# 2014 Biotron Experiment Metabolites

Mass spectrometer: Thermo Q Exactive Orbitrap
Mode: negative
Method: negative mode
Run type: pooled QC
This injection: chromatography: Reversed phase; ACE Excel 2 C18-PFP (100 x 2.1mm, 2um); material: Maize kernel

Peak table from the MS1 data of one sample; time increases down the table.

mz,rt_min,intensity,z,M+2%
305.9946,1.14,4.2e4,-,-
593.1570,1.14,3.7e4,-,-
133.0552,1.14,3.4e5,-,-
609.0894,1.14,5.7e4,-,-
276.9283,1.14,5.1e4,-,-
205.0354,1.14,4.0e4,-,-
655.0920,1.14,3.5e4,-,-
71.0131,1.15,3.1e5,-,-
154.9959,1.15,1.9e5,-,-
72.9924,1.15,1.5e5,-,-
111.0085,1.15,1.0e5,-,-
311.0509,1.15,5.9e4,-,-
222.9099,1.15,5.4e4,-,-
332.9341,1.15,4.9e4,-,-
231.0117,1.15,4.6e4,-,-
138.0557,1.15,4.3e4,-,-
89.0240,1.15,4.0e5,-,-
196.9843,1.15,2.4e5,-,-
310.9521,1.15,1.7e5,-,-
322.0439,1.15,1.4e5,-,-
439.0039,1.15,1.2e5,1,-
350.9874,1.15,5.9e4,-,-
460.9846,1.15,5.6e4,-,-
115.0148,1.15,5.2e4,-,-
408.9763,1.15,5.1e4,-,-
343.0391,1.15,4.3e4,-,-
326.9730,1.15,3.6e4,-,-
558.9981,1.15,3.6e4,-,-
310.9989,1.16,4.0e5,1,-
132.9739,1.16,2.9e5,-,-
232.9385,1.16,2.5e5,-,-
347.0231,1.16,2.2e5,-,-
445.0205,1.16,2.0e5,1,-
132.9823,1.16,1.6e5,-,-
320.9542,1.16,1.6e5,-,-
173.0454,1.16,1.4e5,-,-
182.0458,1.16,7.8e4,-,-
78.9584,1.16,5.0e4,-,-
767.0922,1.16,4.4e4,-,-
687.1251,1.16,3.5e4,-,-
